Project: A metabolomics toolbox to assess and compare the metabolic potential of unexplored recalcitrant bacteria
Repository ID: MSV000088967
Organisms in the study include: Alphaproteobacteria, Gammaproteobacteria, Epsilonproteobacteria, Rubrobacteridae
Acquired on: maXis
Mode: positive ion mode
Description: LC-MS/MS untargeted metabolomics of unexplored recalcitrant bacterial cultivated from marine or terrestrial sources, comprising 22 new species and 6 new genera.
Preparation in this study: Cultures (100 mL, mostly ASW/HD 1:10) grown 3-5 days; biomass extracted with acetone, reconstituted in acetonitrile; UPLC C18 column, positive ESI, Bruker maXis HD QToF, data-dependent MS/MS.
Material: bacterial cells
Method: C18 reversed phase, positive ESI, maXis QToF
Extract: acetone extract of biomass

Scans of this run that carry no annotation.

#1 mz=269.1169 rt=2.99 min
70.065; 48
91.054; 69
110.035; 86
119.036; 120
136.062; 999
137.046; 873
138.049; 61
152.056; 82
165.055; 100
182.081; 113

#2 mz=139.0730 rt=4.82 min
82.040; 23
92.023; 22
94.040; 41
110.035; 137
119.035; 78
137.046; 999

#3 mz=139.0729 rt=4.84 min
82.040; 25
94.040; 61
110.035; 117
119.036; 100
137.046; 999

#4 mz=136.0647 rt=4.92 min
65.013; 98
67.029; 128
82.040; 222
92.024; 105
94.040; 453
110.035; 999
119.036; 735

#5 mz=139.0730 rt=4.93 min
82.040; 37
94.040; 51
110.035; 112
119.035; 102
137.046; 999

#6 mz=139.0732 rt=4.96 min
65.014; 16
82.039; 22
92.025; 41
94.040; 36
110.035; 125
119.036; 104
137.046; 999

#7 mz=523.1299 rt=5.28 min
137.046; 37
159.028; 172
273.060; 999
274.063; 110

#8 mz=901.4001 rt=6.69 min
70.065; 12
209.052; 17
287.111; 13
306.105; 121
307.108; 13
359.168; 159
360.171; 31
405.175; 34
462.195; 999
463.198; 205
464.172; 17
464.200; 43

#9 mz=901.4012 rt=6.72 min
209.053; 12
287.112; 15
306.106; 123
307.109; 19
359.169; 159
360.172; 32
405.173; 41
462.196; 999
463.199; 212
464.173; 18
464.201; 28

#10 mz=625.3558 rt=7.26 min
70.065; 436
98.060; 60
127.087; 54
167.118; 507
168.121; 72
171.078; 35
195.114; 54
294.181; 65
351.204; 73
567.315; 999
568.318; 320
569.322; 47
625.348; 72

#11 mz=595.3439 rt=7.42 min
70.065; 423
98.060; 65
127.086; 52
167.118; 533
168.121; 70
195.113; 54
294.180; 74
351.203; 68
537.303; 999
538.306; 284
539.307; 63
577.333; 36
595.344; 63

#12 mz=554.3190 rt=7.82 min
70.065; 411
71.068; 16
86.060; 47
98.060; 60
127.087; 22
143.082; 18
155.081; 41
167.118; 225
168.122; 17
195.113; 144
302.173; 31
399.224; 41
456.247; 26
496.277; 999
497.280; 234
498.281; 43
536.308; 21

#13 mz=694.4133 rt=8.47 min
70.065; 438
98.060; 73
167.118; 502
168.122; 50
195.112; 60
308.197; 74
365.219; 72
636.370; 999
637.373; 361
638.375; 81
694.415; 64

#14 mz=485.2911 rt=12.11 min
209.134; 206
337.254; 315
406.242; 171
412.286; 999
413.288; 330
424.253; 129
430.296; 498
431.301; 157
468.243; 140
485.294; 134

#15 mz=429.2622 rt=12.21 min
199.133; 58
429.263; 999

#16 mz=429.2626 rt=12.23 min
199.133; 51
429.262; 999

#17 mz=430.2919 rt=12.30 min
429.262; 114
430.265; 35
430.294; 999

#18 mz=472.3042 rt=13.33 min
470.289; 264
472.304; 999

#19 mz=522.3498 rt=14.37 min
71.073; 13
86.096; 140
98.984; 21
104.107; 15
125.000; 161
166.063; 12
184.074; 999
185.077; 42
504.344; 13

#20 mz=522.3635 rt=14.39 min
86.096; 143
98.984; 32
104.107; 19
125.000; 153
184.074; 999
185.078; 44

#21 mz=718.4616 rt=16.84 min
115.086; 59
166.975; 176
436.209; 94
458.254; 103
575.501; 247
576.506; 143
718.464; 999

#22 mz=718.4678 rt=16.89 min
70.065; 44
166.975; 169
436.207; 90
458.253; 67
575.502; 216
576.505; 126
718.465; 999

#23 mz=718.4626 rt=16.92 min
70.065; 62
166.974; 163
405.348; 67
436.210; 80
440.240; 57
458.254; 161
575.503; 245
576.507; 154
718.465; 999

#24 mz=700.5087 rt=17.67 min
69.070; 44
81.070; 46
95.086; 53
138.022; 478
139.024; 44
156.032; 863
265.253; 118
418.262; 763
419.264; 136
420.263; 50
436.272; 999
437.276; 160
438.273; 57

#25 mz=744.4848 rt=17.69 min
166.974; 200
195.002; 40
462.225; 97
744.478; 999

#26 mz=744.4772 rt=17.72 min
166.975; 164
181.986; 29
195.003; 40
462.224; 81
744.480; 999

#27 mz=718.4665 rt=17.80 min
70.065; 47
166.975; 156
178.016; 30
423.359; 30
436.211; 87
440.241; 33
458.255; 100
575.502; 77
576.504; 34
718.465; 999

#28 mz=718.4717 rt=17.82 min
70.065; 52
166.975; 202
436.210; 112
440.243; 51
458.254; 103
575.501; 77
576.506; 34
718.465; 999

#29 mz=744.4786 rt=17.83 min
166.975; 209
195.002; 49
462.222; 49
744.479; 999

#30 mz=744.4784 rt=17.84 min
166.974; 165
195.002; 37
462.225; 97
744.479; 999

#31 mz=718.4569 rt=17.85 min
70.065; 47
166.975; 143
181.986; 30
436.208; 92
440.245; 28
458.254; 132
575.503; 62
576.509; 29
718.465; 999

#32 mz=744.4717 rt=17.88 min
166.974; 183
181.985; 28
195.002; 30
462.225; 83
744.480; 999

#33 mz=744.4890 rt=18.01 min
166.974; 187
195.003; 51
462.227; 73
744.481; 999

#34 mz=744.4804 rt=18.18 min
166.974; 138
181.986; 33
195.003; 52
462.225; 97
463.230; 29
744.481; 999

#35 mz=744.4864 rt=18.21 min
166.975; 174
195.003; 51
462.225; 78
744.479; 999

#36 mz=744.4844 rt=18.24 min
166.975; 205
195.002; 28
462.225; 95
463.230; 28
744.480; 999

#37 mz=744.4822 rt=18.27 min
166.975; 163
195.002; 43
462.225; 85
744.479; 999

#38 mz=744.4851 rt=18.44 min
166.975; 195
181.984; 24
195.003; 35
462.226; 91
463.228; 28
744.480; 999

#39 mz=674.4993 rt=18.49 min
67.054; 35
69.070; 43
70.065; 44
81.070; 47
83.086; 40
95.085; 32
115.086; 57
138.022; 573
156.032; 817
265.253; 168
266.257; 32
377.317; 32
392.246; 769
393.249; 136
394.244; 56
410.257; 999
411.260; 230
412.259; 61

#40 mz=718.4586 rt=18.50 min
70.065; 23
115.086; 26
166.974; 182
181.986; 27
436.209; 74
437.211; 25
440.241; 55
458.254; 109
718.464; 999

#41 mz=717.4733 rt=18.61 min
166.974; 999
181.986; 218
436.209; 576
575.502; 210
717.473; 763

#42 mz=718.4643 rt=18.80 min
115.086; 21
166.975; 129
178.014; 23
405.348; 21
436.210; 89
440.243; 30
458.254; 86
718.465; 999

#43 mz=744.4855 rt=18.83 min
166.975; 213
181.986; 27
195.003; 103
462.226; 77
744.481; 999

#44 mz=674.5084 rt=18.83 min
69.070; 46
70.065; 35
81.070; 36
83.085; 29
95.085; 35
115.087; 42
138.022; 599
156.032; 999
157.035; 39
158.029; 44
265.253; 135
266.257; 36
392.246; 839
393.249; 187
394.251; 52
410.257; 938
411.260; 180
412.257; 65

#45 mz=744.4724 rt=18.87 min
166.975; 176
181.986; 23
195.003; 131
462.224; 66
463.230; 27
744.481; 999

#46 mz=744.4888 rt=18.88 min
166.975; 167
195.003; 112
462.225; 54
744.482; 999

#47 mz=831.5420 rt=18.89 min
831.544; 999

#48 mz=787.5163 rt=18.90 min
166.974; 22
182.057; 19
240.101; 12
549.485; 16
718.465; 58
719.469; 25
720.470; 12
787.517; 999

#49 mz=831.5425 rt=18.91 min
551.303; 8
831.543; 999

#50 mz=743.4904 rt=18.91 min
166.975; 63
195.003; 45
462.225; 23
463.230; 9
743.490; 999

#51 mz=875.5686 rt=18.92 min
595.328; 13
667.349; 6
875.568; 999

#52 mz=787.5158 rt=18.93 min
166.975; 9
182.057; 5
507.275; 7
718.464; 17
719.467; 7
787.516; 999

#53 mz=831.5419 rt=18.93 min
551.302; 9
831.543; 999

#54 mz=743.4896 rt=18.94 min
166.975; 20
195.003; 15
462.225; 10
743.490; 999

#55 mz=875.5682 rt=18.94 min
595.329; 12
667.352; 7
875.568; 999

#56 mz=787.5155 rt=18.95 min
182.058; 6
507.278; 6
579.298; 5
718.465; 12
719.470; 9
787.517; 999

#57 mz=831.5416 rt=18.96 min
551.302; 12
831.543; 999

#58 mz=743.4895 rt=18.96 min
166.975; 31
195.003; 21
462.225; 11
743.489; 999

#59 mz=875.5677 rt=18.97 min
595.328; 14
667.349; 7
875.568; 999

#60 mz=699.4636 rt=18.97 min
67.054; 8
95.085; 12
138.022; 118
156.032; 158
178.013; 10
265.252; 29
414.228; 10
415.231; 13
418.262; 152
419.266; 42
432.239; 18
433.242; 19
434.238; 10
436.272; 178
437.276; 40
438.272; 8
697.484; 13
699.464; 999

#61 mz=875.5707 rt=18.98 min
595.329; 15
875.568; 999

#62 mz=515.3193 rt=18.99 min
307.263; 30
515.318; 999

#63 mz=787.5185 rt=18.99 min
166.975; 20
182.058; 12
549.483; 13
718.464; 39
719.467; 18
720.469; 8
787.516; 999

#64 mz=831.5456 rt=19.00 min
831.542; 999

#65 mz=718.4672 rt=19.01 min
166.975; 164
181.985; 18
405.347; 17
436.210; 97
440.243; 27
458.255; 59
549.486; 21
718.465; 999

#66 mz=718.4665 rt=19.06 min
70.065; 17
166.975; 168
181.986; 18
436.211; 106
437.212; 24
440.243; 32
458.254; 71
549.487; 19
718.465; 999

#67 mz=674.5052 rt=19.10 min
67.053; 38
81.070; 32
93.070; 38
95.085; 46
138.022; 642
140.018; 29
156.032; 870
157.034; 38
184.072; 37
265.253; 132
266.256; 37
392.246; 794
393.249; 181
394.243; 34
410.257; 999
411.260; 223
412.256; 51
418.262; 29

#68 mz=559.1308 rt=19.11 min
559.130; 999
559.343; 186

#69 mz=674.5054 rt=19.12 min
69.070; 49
81.070; 44
83.085; 52
95.085; 39
115.087; 36
138.022; 601
156.033; 999
157.035; 44
158.028; 42
184.074; 59
265.252; 140
266.257; 48
392.246; 920
393.249; 191
394.243; 52
410.257; 962
411.260; 228
412.258; 60

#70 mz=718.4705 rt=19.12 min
115.087; 27
166.975; 159
178.015; 20
436.210; 91
440.244; 26
458.254; 77
549.486; 24
718.465; 999

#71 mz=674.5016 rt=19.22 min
69.070; 39
81.070; 52
83.085; 27
95.085; 37
109.102; 31
115.087; 38
138.022; 546
156.033; 901
157.035; 44
184.073; 64
265.253; 128
266.256; 30
392.247; 855
393.251; 201
394.247; 35
410.258; 999
411.261; 220
412.257; 58

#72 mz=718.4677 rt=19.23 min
166.975; 180
436.211; 87
437.214; 17
440.244; 33
458.255; 65
549.489; 21
718.466; 999

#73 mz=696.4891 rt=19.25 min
138.022; 165
156.032; 213
160.004; 55
178.015; 210
414.229; 284
415.231; 84
418.262; 247
424.248; 121
432.239; 999
433.242; 210
434.238; 77
436.272; 248
442.258; 95
696.483; 315

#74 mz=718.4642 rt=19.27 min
70.065; 15
166.975; 166
181.986; 23
436.210; 101
437.214; 16
440.242; 24
458.254; 61
549.488; 24
718.465; 999
